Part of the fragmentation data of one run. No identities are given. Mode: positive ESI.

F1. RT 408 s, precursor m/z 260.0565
(92.0242; 11)
(102.9902; 29)
(111.9951; 19)
(121.0029; 34)
(121.0249; 12)
(130.0085; 21)
(139.0110; 44)
(149.0197; 100)
(160.9840; 13)
(167.9938; 13)
(172.0054; 12)
(177.0003; 27)
(178.9943; 11)
(181.0101; 26)
(186.0033; 54)
(189.0161; 18)
(195.0087; 89)
(204.0143; 37)
(204.9802; 10)
(207.0301; 25)
(225.0401; 12)
(243.0473; 11)

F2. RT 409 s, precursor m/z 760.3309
(110.0703; 11)
(111.0714; 5)
(120.0796; 13)
(129.1010; 21)
(136.0733; 9)
(149.0219; 5)
(159.0895; 13)
(159.1160; 5)
(177.0507; 8)
(215.1411; 7)
(216.0952; 6)
(235.1039; 6)
(240.1284; 7)
(356.1539; 5)
(387.1810; 5)
(520.2325; 5)
(538.2442; 100)
(538.7405; 9)
(539.2460; 37)
(540.2442; 14)
(556.2547; 25)
(557.2629; 7)

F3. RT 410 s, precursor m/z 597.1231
(189.0180; 8)
(207.0335; 10)
(233.0098; 8)
(251.0219; 14)
(269.0324; 22)
(270.0359; 8)
(281.0483; 82)
(282.0525; 13)
(299.0597; 100)
(300.0630; 24)
(317.0692; 36)
(375.0359; 8)
(393.0444; 17)
(396.9903; 11)
(517.1935; 7)
(518.2009; 14)
(519.1879; 7)
(520.1981; 8)
(538.2176; 7)
(540.2095; 10)
(556.2248; 10)
(574.2411; 10)

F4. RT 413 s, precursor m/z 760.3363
(91.0560; 17)
(110.0698; 30)
(115.0992; 17)
(120.0798; 63)
(129.1013; 93)
(136.0750; 36)
(143.1163; 23)
(149.0220; 22)
(159.0916; 18)
(159.1145; 16)
(173.1288; 17)
(177.0576; 15)
(184.0757; 25)
(186.1226; 15)
(226.1450; 15)
(240.1331; 20)
(284.1256; 18)
(316.1438; 15)
(538.2493; 100)
(539.2543; 32)
(556.2629; 28)
(583.2542; 15)

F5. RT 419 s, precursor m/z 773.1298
(104.0519; 35)
(110.0713; 43)
(120.0789; 54)
(129.1014; 100)
(130.0660; 58)
(136.0741; 47)
(149.0241; 29)
(155.0843; 35)
(159.0900; 69)
(169.0983; 33)
(170.0980; 28)
(186.1204; 36)
(187.1256; 29)
(199.0693; 45)
(209.0988; 28)
(213.1586; 27)
(217.0830; 45)
(226.1149; 28)
(228.1746; 33)
(240.1342; 40)
(243.1428; 29)
(385.1679; 33)

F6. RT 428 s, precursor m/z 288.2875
(88.0738; 8)
(102.0916; 10)
(106.0859; 19)
(111.1200; 10)
(121.0641; 9)
(147.1128; 8)
(155.8573; 9)
(175.1454; 8)
(194.0220; 8)
(194.8680; 7)
(204.8652; 8)
(210.0759; 7)
(217.1110; 8)
(217.1563; 8)
(223.0447; 12)
(232.1394; 8)
(243.0494; 8)
(244.8501; 9)
(245.0741; 9)
(246.0824; 10)
(270.2706; 9)
(288.2859; 100)

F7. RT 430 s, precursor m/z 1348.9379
(414.2963; 95)
(415.2990; 37)
(416.3065; 5)
(432.3071; 54)
(433.3100; 18)
(434.3059; 6)
(450.3169; 100)
(451.3204; 31)
(452.3215; 6)
(899.6271; 8)
(900.6251; 5)

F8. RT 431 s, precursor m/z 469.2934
(149.0253; 5)
(158.0840; 5)
(215.1778; 7)
(245.0773; 100)
(246.0813; 19)
(321.2568; 4)
(339.2711; 5)
(397.2711; 8)
(414.2996; 12)
(415.2973; 5)
(452.2464; 7)
(454.2920; 8)

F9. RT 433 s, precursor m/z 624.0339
(477.9884; 6)
(540.0048; 15)
(558.0148; 5)
(622.0292; 100)

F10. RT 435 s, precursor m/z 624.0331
(477.9883; 6)
(540.0049; 14)
(558.0173; 4)
(622.0295; 100)

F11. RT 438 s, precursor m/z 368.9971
(99.9306; 10)
(105.0375; 11)
(123.0322; 10)
(149.0235; 100)
(156.8947; 9)
(166.8734; 11)
(187.8379; 13)
(194.9435; 10)
(196.8492; 10)
(203.0240; 10)
(205.9632; 9)
(217.1218; 11)
(222.9629; 10)
(226.0036; 9)
(226.9968; 16)
(228.9115; 9)
(236.0061; 10)
(259.8583; 10)
(275.1597; 10)
(297.9939; 12)
(319.0081; 11)
(355.9486; 12)

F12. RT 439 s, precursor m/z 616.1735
(149.0273; 12)
(161.0122; 8)
(185.0946; 8)
(251.0079; 8)
(270.9456; 9)
(277.1417; 8)
(278.9846; 9)
(299.0340; 10)
(345.2004; 8)
(362.1747; 8)
(393.8703; 8)
(399.9024; 9)
(415.9716; 8)
(420.8385; 8)
(425.4179; 8)
(476.0562; 8)
(543.1413; 12)
(557.1625; 59)
(558.1652; 12)
(589.3615; 9)
(595.9523; 8)
(616.1741; 100)

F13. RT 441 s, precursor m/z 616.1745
(133.0654; 6)
(149.0255; 5)
(185.1669; 11)
(187.1086; 6)
(251.0182; 8)
(300.0696; 5)
(307.1664; 5)
(366.3214; 11)
(384.9235; 6)
(393.0503; 6)
(393.9651; 5)
(435.2277; 5)
(476.0738; 6)
(492.0622; 5)
(502.0421; 5)
(527.2888; 5)
(557.1583; 64)
(558.1711; 20)
(559.1722; 7)
(614.0225; 5)
(614.1815; 15)
(616.1737; 100)

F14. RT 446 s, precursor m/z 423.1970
(128.9491; 7)
(133.0669; 7)
(134.0685; 8)
(149.0941; 7)
(170.9844; 8)
(181.0489; 10)
(195.9050; 6)
(215.1319; 7)
(217.1454; 8)
(239.1097; 6)
(245.0689; 6)
(261.8907; 7)
(266.8778; 7)
(279.0844; 7)
(296.1435; 6)
(301.8870; 7)
(315.8457; 7)
(351.9735; 7)
(361.1807; 7)
(367.8524; 6)
(398.0094; 7)
(423.1987; 100)

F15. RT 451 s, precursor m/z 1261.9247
(120.0823; 30)
(129.0995; 51)
(136.0737; 35)
(183.1499; 71)
(185.1268; 29)
(204.1334; 83)
(242.1891; 45)
(314.1151; 97)
(315.1278; 38)
(326.1677; 100)
(388.2509; 54)
(454.2270; 59)
(525.2679; 30)
(628.2711; 31)
(741.3192; 46)
(794.4020; 42)
(795.4021; 34)
(907.4884; 81)
(908.4983; 40)
(1020.5629; 48)
(1091.6132; 36)
(1092.6045; 36)

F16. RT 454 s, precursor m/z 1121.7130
(120.0830; 45)
(129.1017; 92)
(130.0642; 42)
(136.0736; 52)
(138.0536; 43)
(157.1329; 46)
(183.1465; 69)
(204.1351; 55)
(242.1494; 59)
(244.0909; 52)
(284.1938; 35)
(312.1507; 38)
(314.1147; 71)
(315.1264; 97)
(317.2172; 39)
(326.1711; 100)
(346.1718; 34)
(631.3412; 51)
(794.3943; 53)
(908.4908; 35)
(1020.5668; 60)
(1091.6036; 45)

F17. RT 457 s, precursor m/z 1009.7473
(120.0802; 83)
(129.1016; 100)
(136.0758; 87)
(157.1390; 40)
(159.0772; 38)
(183.1508; 61)
(186.1246; 37)
(187.1423; 37)
(201.1220; 45)
(204.1364; 35)
(216.0969; 46)
(217.0614; 34)
(243.1176; 31)
(253.1384; 31)
(315.1303; 35)
(326.1685; 49)
(388.2518; 36)
(454.2312; 40)
(591.2672; 33)
(591.8160; 32)
(780.4113; 42)
(794.4089; 53)

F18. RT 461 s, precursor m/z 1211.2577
(120.0790; 73)
(185.1242; 26)
(200.1035; 27)
(233.1690; 26)
(240.0967; 48)
(258.1079; 52)
(272.1694; 32)
(284.0685; 57)
(292.0952; 45)
(302.0802; 85)
(320.0909; 34)
(415.1652; 64)
(416.1629; 28)
(417.1712; 25)
(433.1710; 32)
(484.2481; 100)
(485.2507; 39)
(562.2167; 39)
(587.2556; 29)
(644.2818; 44)
(645.2842; 30)
(761.3135; 26)

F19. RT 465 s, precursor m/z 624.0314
(477.9884; 5)
(540.0045; 12)
(558.0151; 5)
(622.0289; 100)

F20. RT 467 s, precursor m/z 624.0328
(477.9884; 4)
(540.0047; 11)
(622.0287; 100)

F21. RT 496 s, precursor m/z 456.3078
(98.9850; 11)
(115.9516; 9)
(155.0086; 14)
(175.0020; 9)
(193.9955; 8)
(206.1858; 8)
(250.9134; 9)
(251.0205; 11)
(259.2403; 10)
(264.9361; 10)
(277.9066; 12)
(288.2706; 8)
(298.0449; 12)
(313.0610; 9)
(339.8551; 10)
(356.2900; 8)
(370.0591; 10)
(370.9735; 10)
(381.0217; 9)
(387.0360; 11)
(399.8059; 8)
(456.3059; 100)

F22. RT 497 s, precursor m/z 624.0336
(477.9878; 5)
(540.0050; 13)
(558.0143; 5)
(622.0290; 100)

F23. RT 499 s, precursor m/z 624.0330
(477.9882; 5)
(540.0046; 13)
(558.0153; 4)
(622.0287; 100)

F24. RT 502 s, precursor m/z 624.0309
(477.9870; 5)
(540.0046; 12)
(558.0146; 4)
(622.0289; 100)

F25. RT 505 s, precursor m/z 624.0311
(477.9888; 6)
(540.0060; 14)
(558.0144; 5)
(622.0287; 100)

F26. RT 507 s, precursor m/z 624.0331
(477.9883; 6)
(540.0042; 12)
(558.0152; 4)
(622.0290; 100)

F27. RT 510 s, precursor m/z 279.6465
(98.9831; 10)
(104.1056; 38)
(112.9917; 23)
(118.9195; 23)
(125.0009; 22)
(136.9302; 39)
(139.0292; 8)
(149.0204; 9)
(154.9409; 13)
(156.8886; 9)
(162.9461; 28)
(163.0146; 11)
(166.0623; 18)
(172.9503; 16)
(180.9565; 29)
(184.0730; 100)
(198.9687; 8)
(210.9685; 11)
(216.9800; 10)
(228.9775; 13)
(240.1014; 12)
(242.1036; 8)

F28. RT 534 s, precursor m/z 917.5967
(120.0805; 4)
(155.0130; 4)
(198.0523; 5)
(216.0621; 10)
(265.2504; 5)
(266.2842; 15)
(284.2940; 9)
(285.2978; 4)
(308.2931; 11)
(309.2976; 5)
(339.2882; 100)
(340.2912; 21)
(364.2592; 5)
(419.2545; 11)
(420.2859; 13)
(438.2958; 70)
(439.2991; 20)
(462.2952; 33)
(463.2959; 9)
(480.3070; 94)
(481.3076; 23)
(482.3104; 4)

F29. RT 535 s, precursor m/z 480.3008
(124.9970; 4)
(184.0705; 7)
(308.2885; 18)
(339.2833; 100)
(340.2864; 22)

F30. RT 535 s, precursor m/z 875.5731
(120.0767; 5)
(155.0061; 4)
(184.0666; 7)
(198.0488; 4)
(266.2803; 35)
(267.2804; 7)
(284.2914; 28)
(364.2532; 6)
(395.2467; 6)
(420.2788; 12)
(438.2898; 100)
(439.2912; 21)
(522.3417; 5)

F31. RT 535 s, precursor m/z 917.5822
(120.0794; 19)
(129.1004; 14)
(155.0073; 14)
(159.0882; 11)
(171.1083; 10)
(260.1318; 10)
(266.2788; 28)
(339.2832; 100)
(339.3315; 11)
(340.2861; 21)
(419.2444; 11)
(420.2765; 22)
(438.2914; 47)
(439.2915; 21)
(440.2949; 11)
(462.2907; 14)
(480.3000; 52)
(481.3038; 17)
(481.3341; 15)
(488.2211; 10)
(522.3467; 12)
(523.3591; 12)

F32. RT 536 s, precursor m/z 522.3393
(104.1035; 21)
(124.9956; 6)
(184.0681; 100)
(185.0698; 6)
(504.3267; 4)
(522.3378; 17)

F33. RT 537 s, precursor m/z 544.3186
(104.1034; 31)
(146.9758; 21)
(184.0667; 5)
(339.2761; 20)
(340.2811; 5)
(485.2462; 100)
(486.2488; 25)
(487.2537; 5)
(544.3176; 18)

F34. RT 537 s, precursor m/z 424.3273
(85.0057; 5)
(95.0796; 10)
(104.1050; 5)
(139.0250; 5)
(144.0966; 27)
(147.1104; 6)
(161.1267; 9)
(162.1321; 5)
(163.1411; 6)
(164.1418; 5)
(184.0664; 7)
(187.9869; 5)
(203.1763; 5)
(227.1150; 7)
(234.9641; 5)
(240.0852; 6)
(245.2150; 9)
(267.1614; 6)
(281.1645; 8)
(298.1000; 6)
(305.8232; 5)
(424.3265; 100)

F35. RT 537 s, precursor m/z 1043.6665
(104.1032; 15)
(184.0664; 23)
(504.3256; 5)
(522.3369; 100)
(523.3389; 27)
(524.3424; 7)
(1043.6689; 13)

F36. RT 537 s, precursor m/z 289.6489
(98.9782; 17)
(102.0887; 21)
(104.1025; 35)
(124.9962; 30)
(179.0121; 18)
(181.0198; 37)
(184.0656; 100)
(196.9232; 37)
(198.9227; 28)
(199.9320; 29)
(201.9235; 20)
(206.9178; 24)
(214.9332; 31)
(223.9896; 16)
(237.9834; 50)
(240.0894; 43)
(252.9480; 31)
(255.9987; 42)
(258.0013; 17)
(259.0058; 34)
(269.0001; 25)
(284.0132; 17)

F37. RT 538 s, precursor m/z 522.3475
(104.1054; 21)
(124.9974; 8)
(184.0709; 100)
(185.0729; 6)
(504.3338; 4)
(522.3458; 17)

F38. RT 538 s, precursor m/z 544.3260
(104.1048; 38)
(146.9787; 20)
(184.0689; 10)
(339.2817; 12)
(340.2837; 6)
(485.2545; 100)
(486.2576; 28)
(487.2595; 5)
(504.3367; 4)
(544.3263; 18)

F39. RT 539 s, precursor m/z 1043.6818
(104.1041; 24)
(125.0001; 5)
(136.0695; 5)
(159.0830; 6)
(184.0695; 40)
(243.1084; 5)
(258.1021; 5)
(309.1426; 5)
(339.2859; 7)
(480.3464; 5)
(495.4054; 5)
(504.3321; 15)
(522.3434; 100)
(523.3481; 31)
(523.4337; 7)
(524.3571; 5)
(571.7883; 6)
(625.4442; 5)
(733.1193; 5)
(736.4169; 5)
(773.8281; 5)
(1043.6797; 10)

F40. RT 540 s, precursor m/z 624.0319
(477.9880; 7)
(540.0053; 13)
(558.0150; 4)
(622.0292; 100)

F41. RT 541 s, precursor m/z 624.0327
(477.9891; 6)
(540.0046; 12)
(558.0151; 4)
(622.0287; 100)

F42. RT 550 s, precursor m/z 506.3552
(94.9684; 6)
(104.1062; 42)
(124.9988; 48)
(155.0113; 9)
(166.0617; 8)
(181.0248; 34)
(182.0281; 8)
(183.9003; 6)
(184.0723; 81)
(185.0735; 9)
(240.1003; 26)
(282.0741; 6)
(292.2710; 6)
(306.9955; 7)
(313.0045; 6)
(337.2752; 11)
(384.8685; 6)
(385.1181; 6)
(414.7803; 6)
(460.1641; 7)
(503.3509; 10)
(506.3579; 100)

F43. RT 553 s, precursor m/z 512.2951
(66.9855; 13)
(95.0886; 10)
(98.9825; 27)
(167.1430; 13)
(173.0192; 10)
(184.0756; 15)
(209.8841; 14)
(215.9927; 13)
(238.8883; 11)
(239.0880; 11)
(245.1003; 11)
(277.2144; 11)
(277.9264; 10)
(304.9198; 11)
(327.2909; 100)
(328.2930; 11)
(355.3262; 12)
(359.1885; 11)
(367.8177; 11)
(383.0807; 10)
(407.2592; 14)
(442.9662; 10)

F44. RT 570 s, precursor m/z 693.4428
(93.0351; 2)
(104.0988; 2)
(113.0495; 2)
(121.0832; 2)
(141.0628; 2)
(162.1165; 2)
(184.0651; 4)
(241.1934; 2)
(284.0411; 2)
(285.9255; 2)
(301.1226; 2)
(310.0121; 2)
(311.0103; 2)
(334.9582; 2)
(379.2179; 2)
(404.7792; 3)
(413.2556; 2)
(421.3823; 2)
(539.9659; 2)
(568.2990; 2)
(690.5981; 2)
(693.4427; 100)

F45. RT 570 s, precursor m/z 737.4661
(135.0885; 5)
(136.0536; 5)
(149.0138; 10)
(171.1085; 5)
(184.0639; 35)
(187.1338; 5)
(293.1139; 8)
(296.1949; 5)
(306.1603; 5)
(317.1573; 5)
(323.6577; 5)
(327.0422; 5)
(345.8055; 6)
(410.3369; 5)
(446.2238; 5)
(476.4901; 5)
(491.3433; 5)
(517.9404; 5)
(602.0890; 6)
(622.0043; 6)
(671.3753; 5)
(737.4664; 100)

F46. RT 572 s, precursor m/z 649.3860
(133.0703; 2)
(136.0701; 2)
(149.1211; 2)
(184.0537; 9)
(185.0627; 2)
(227.1368; 2)
(274.0500; 2)
(322.9555; 2)
(329.7238; 2)
(333.1107; 2)
(375.2267; 3)
(389.1098; 2)
(398.0570; 2)
(459.1743; 2)
(466.1191; 2)
(485.2141; 2)
(498.2338; 2)
(520.1427; 2)
(544.3811; 2)
(561.0915; 2)
(647.6092; 2)
(649.3863; 100)

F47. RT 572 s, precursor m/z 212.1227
(103.0475; 14)
(120.0683; 100)
(121.0740; 8)
(135.0913; 14)
(139.9955; 8)
(140.9770; 10)
(142.9652; 8)
(151.9034; 8)
(152.9341; 9)
(154.9242; 9)
(154.9737; 8)
(156.8724; 8)
(168.0639; 9)
(169.0702; 20)
(170.0794; 25)
(170.1083; 14)
(170.9578; 16)
(172.9641; 8)
(190.9851; 8)
(196.0672; 9)
(199.8425; 8)
(212.1207; 93)

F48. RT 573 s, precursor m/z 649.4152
(159.1057; 3)
(179.0077; 3)
(184.0644; 11)
(185.0631; 3)
(197.0405; 3)
(203.1275; 3)
(214.2185; 3)
(254.1261; 3)
(280.0410; 3)
(297.0497; 3)
(323.7603; 3)
(339.1389; 5)
(354.8820; 3)
(396.4114; 3)
(402.0311; 3)
(463.2868; 3)
(476.2758; 3)
(482.3246; 3)
(488.9828; 3)
(494.7357; 3)
(604.4499; 3)
(649.4164; 100)

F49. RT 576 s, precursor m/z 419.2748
(90.8834; 3)
(108.0515; 3)
(125.1002; 3)
(133.9787; 3)
(136.9213; 4)
(142.0634; 8)
(149.0198; 6)
(151.9331; 3)
(154.9562; 4)
(155.0131; 4)
(155.0651; 3)
(173.0145; 3)
(181.1023; 3)
(219.0416; 3)
(226.9399; 4)
(256.0242; 5)
(276.0540; 3)
(293.1385; 4)
(298.7590; 3)
(300.8275; 5)
(344.1855; 3)
(419.2756; 100)

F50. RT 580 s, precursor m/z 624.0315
(477.9879; 5)
(540.0048; 13)
(558.0149; 4)
(622.0290; 100)

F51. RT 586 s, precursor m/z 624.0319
(477.9880; 5)
(540.0051; 15)
(558.0146; 4)
(622.0284; 100)

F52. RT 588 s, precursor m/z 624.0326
(477.9876; 6)
(540.0053; 15)
(558.0143; 5)
(622.0287; 100)

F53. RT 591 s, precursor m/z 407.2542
(64.0478; 6)
(97.9692; 6)
(112.9989; 79)
(128.9377; 6)
(130.1571; 5)
(133.0646; 6)
(151.0148; 7)
(169.0252; 100)
(169.1924; 5)
(170.0266; 6)
(185.0451; 6)
(190.0128; 7)
(198.9998; 10)
(201.9069; 7)
(223.0609; 6)
(225.0404; 10)
(253.9358; 6)
(276.9962; 7)
(282.1277; 6)
(311.1612; 7)
(319.1971; 7)
(338.7531; 6)

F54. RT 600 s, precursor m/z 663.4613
(129.1070; 6)
(129.1250; 6)
(184.0748; 11)
(203.0269; 5)
(220.8576; 5)
(254.0973; 5)
(258.1277; 6)
(269.0056; 6)
(295.8253; 5)
(321.2380; 5)
(332.9610; 5)
(355.2004; 6)
(419.7871; 5)
(456.5570; 5)
(472.6750; 6)
(476.9848; 5)
(481.5235; 6)
(527.2657; 7)
(622.0276; 100)
(623.0189; 7)
(626.4342; 6)
(663.4645; 51)

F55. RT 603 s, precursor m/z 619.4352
(269.9364; 6)
(274.9313; 6)
(287.9460; 5)
(289.9425; 7)
(291.9385; 5)
(331.9527; 17)
(333.9470; 6)
(351.9583; 10)
(353.9553; 6)
(393.9694; 26)
(395.9636; 4)
(411.9818; 4)
(413.9769; 14)
(415.9709; 17)
(455.9864; 19)
(457.9825; 8)
(475.9931; 18)
(477.9864; 33)
(540.0051; 100)
(541.0024; 7)
(558.0144; 36)
(619.4372; 6)

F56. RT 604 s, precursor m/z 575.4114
(205.0229; 9)
(205.1026; 8)
(215.1405; 10)
(256.9506; 8)
(264.2732; 8)
(282.9729; 8)
(286.8111; 9)
(294.1047; 9)
(297.2286; 8)
(333.8174; 8)
(354.8319; 8)
(381.8680; 8)
(387.9320; 9)
(402.8642; 8)
(404.8295; 8)
(428.0336; 11)
(429.2558; 8)
(442.9957; 8)
(453.3009; 9)
(509.0498; 8)
(514.6892; 8)
(575.4083; 100)

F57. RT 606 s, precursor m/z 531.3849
(104.1085; 9)
(120.9641; 9)
(133.9281; 7)
(233.9889; 8)
(243.7797; 12)
(260.9682; 7)
(300.7758; 8)
(312.1929; 7)
(313.1243; 8)
(330.0552; 7)
(347.7126; 8)
(362.9658; 8)
(371.7818; 9)
(373.8159; 9)
(382.7542; 10)
(407.7785; 8)
(421.7703; 9)
(432.7016; 7)
(438.0103; 9)
(460.6819; 8)
(477.3539; 7)
(531.3864; 100)

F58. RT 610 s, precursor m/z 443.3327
(112.9976; 5)
(129.9667; 5)
(180.9792; 11)
(182.0371; 6)
(184.0741; 5)
(184.1215; 6)
(187.0025; 7)
(189.9031; 6)
(239.9495; 7)
(259.8872; 5)
(266.1507; 5)
(269.2338; 6)
(270.8638; 5)
(289.0811; 5)
(293.0727; 7)
(293.2905; 6)
(373.7505; 5)
(376.7347; 5)
(412.8194; 5)
(422.2255; 7)
(427.1170; 5)
(443.3329; 100)

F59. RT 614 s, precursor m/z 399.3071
(114.9862; 14)
(115.9633; 24)
(116.9620; 13)
(133.9712; 11)
(147.1147; 12)
(162.0556; 15)
(182.0023; 11)
(206.2401; 12)
(247.9334; 15)
(254.9315; 14)
(255.1695; 13)
(274.7874; 11)
(318.1497; 12)
(318.9976; 13)
(319.7472; 12)
(332.9262; 13)
(333.9428; 17)
(337.2106; 13)
(337.9597; 12)
(347.0052; 14)
(362.8713; 13)
(399.3058; 100)

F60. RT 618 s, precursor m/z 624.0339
(477.9880; 5)
(540.0049; 14)
(558.0151; 5)
(622.0292; 100)

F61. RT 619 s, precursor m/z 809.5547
(47.9804; 4)
(101.0685; 5)
(120.0811; 5)
(125.0002; 4)
(130.1071; 4)
(177.1102; 8)
(184.0706; 48)
(186.0876; 6)
(211.1273; 4)
(228.1364; 4)
(239.1435; 4)
(241.1056; 4)
(254.1322; 5)
(256.1335; 4)
(287.0907; 4)
(297.9832; 4)
(326.6762; 5)
(356.9244; 4)
(526.4081; 4)
(757.3939; 4)
(805.3228; 4)
(809.5603; 100)

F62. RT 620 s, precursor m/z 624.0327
(477.9861; 6)
(540.0052; 13)
(558.0161; 4)
(622.0291; 100)

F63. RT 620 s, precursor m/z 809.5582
(125.0017; 10)
(129.1011; 11)
(129.1680; 7)
(133.0858; 7)
(175.0888; 7)
(184.0718; 95)
(185.0505; 7)
(215.9869; 7)
(264.9329; 7)
(272.1327; 7)
(274.0793; 7)
(349.7208; 7)
(376.8042; 7)
(480.2245; 7)
(491.4141; 8)
(508.2184; 7)
(532.0142; 7)
(549.1179; 7)
(591.9171; 7)
(623.1783; 7)
(707.5895; 7)
(809.5574; 100)

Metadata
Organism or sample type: Homo sapiens
Instrument: maXis
Preparation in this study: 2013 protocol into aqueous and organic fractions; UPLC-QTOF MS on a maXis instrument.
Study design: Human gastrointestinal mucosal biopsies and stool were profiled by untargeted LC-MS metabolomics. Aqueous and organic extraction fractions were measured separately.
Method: aqueous extract, maXis
Material: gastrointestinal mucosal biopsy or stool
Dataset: Human dataset
